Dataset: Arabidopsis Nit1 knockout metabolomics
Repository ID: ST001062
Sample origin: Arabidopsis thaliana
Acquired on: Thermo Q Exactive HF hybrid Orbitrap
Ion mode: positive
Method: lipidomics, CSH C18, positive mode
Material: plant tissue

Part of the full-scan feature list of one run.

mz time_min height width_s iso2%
779.595 5.89 2.0e6 3 -
165.861 5.89 1.6e6 4 -
214.102 5.89 1.1e6 18 -
165.865 5.89 1.1e6 4 -
166.111 5.89 7.3e5 4 -
170.117 5.89 7.3e5 5 -
748.594 5.89 6.7e5 4 -
536.532 5.89 5.8e5 3 -
1126.046 5.89 5.7e5 4 -
754.553 5.89 5.4e5 3 -
767.585 5.89 5.3e5 4 -
216.095 5.89 9.7e5 52 -
607.392 5.89 7.7e5 4 -
574.518 5.91 5.3e6 4 8
778.591 5.91 4.2e6 4 -
707.492 5.91 3.8e6 4 -
736.544 5.91 2.4e6 4 11
535.529 5.91 2.2e6 4 -
800.617 5.91 1.6e6 4 -
406.794 5.91 1.0e6 4 -
792.605 5.91 8.7e5 4 -
723.510 5.91 8.5e5 2 -
722.531 5.91 6.7e5 4 -
701.411 5.91 6.0e5 3 -
848.506 5.91 5.5e5 4 -
187.636 5.91 5.4e5 4 -
1127.048 5.91 5.1e5 3 -
856.607 5.91 1.6e6 4 28
209.081 5.91 6.8e5 6 -
812.580 5.91 5.8e5 4 -
191.070 5.91 5.5e5 2 -
800.656 5.92 6.1e5 7 -
887.567 5.93 1.7e6 4 19
837.524 5.93 4.8e5 5 -
503.410 5.94 1.2e6 3 -
801.621 5.94 8.9e5 7 -
520.437 5.94 7.3e5 3 -
577.520 5.95 5.1e6 3 9
339.290 5.95 4.3e6 3 -
595.531 5.95 1.7e6 4 -
804.648 5.95 8.3e5 3 -
611.557 5.95 6.2e5 4 -
193.649 5.95 5.8e5 3 -
847.552 5.95 5.7e5 4 -
612.558 5.95 5.4e5 3 -
629.567 5.96 6.9e5 4 -
188.055 5.96 5.4e5 13 -
770.571 5.97 4.6e6 3 15
909.538 5.97 3.0e6 4 37
865.528 5.97 2.2e6 3 16
795.540 5.97 1.8e6 4 15
436.343 5.97 1.3e6 13 -
891.528 5.97 1.3e6 3 45
792.554 5.97 9.9e5 3 -
840.613 5.97 8.2e5 3 -
420.810 5.97 8.0e5 4 -
194.888 5.97 6.4e5 3 -
931.521 5.97 6.1e5 3 37
908.530 5.97 5.6e5 7 -
758.570 5.97 5.3e5 5 -
325.221 5.98 9.4e5 13 -
596.526 5.99 2.4e6 4 -
762.602 6.00 2.6e6 4 17
601.481 6.00 8.7e5 4 -
660.558 6.00 6.3e5 3 -
812.694 6.01 2.0e6 3 19
413.267 6.01 8.4e5 10 -
766.653 6.01 6.3e5 3 -
341.306 6.01 6.1e5 3 -
475.431 6.01 5.5e5 3 -
151.076 6.01 5.1e5 3 -
301.141 6.01 3.2e6 10 -
925.535 6.01 1.3e6 4 35
579.535 6.01 6.6e5 3 -
768.579 6.02 2.2e6 3 -
324.217 6.03 4.3e6 14 -
141.001 6.04 4.0e6 28 -
302.145 6.04 6.1e5 9 -
903.565 6.04 1.9e6 5 20
214.102 6.04 1.2e6 14 -
812.579 6.05 7.0e5 5 21
428.389 6.05 5.4e5 5 -
810.599 6.07 2.0e6 3 -
782.646 6.07 1.7e6 7 -
654.604 6.07 4.8e6 3 11
767.634 6.07 2.1e6 3 16
366.264 6.07 1.5e6 13 -
197.151 6.07 9.9e5 3 -
811.673 6.07 8.2e5 3 -
887.730 6.07 8.2e5 5 -
478.390 6.07 8.1e5 12 -
758.570 6.07 7.4e5 4 29
197.157 6.07 6.2e5 2 -
258.098 6.07 5.8e5 33 -
622.541 6.07 5.7e5 2 -
210.664 6.07 5.6e5 5 -
765.618 6.07 5.3e5 4 -
197.402 6.07 4.9e5 3 -
969.650 6.08 1.2e6 4 -
964.696 6.08 5.4e5 4 -
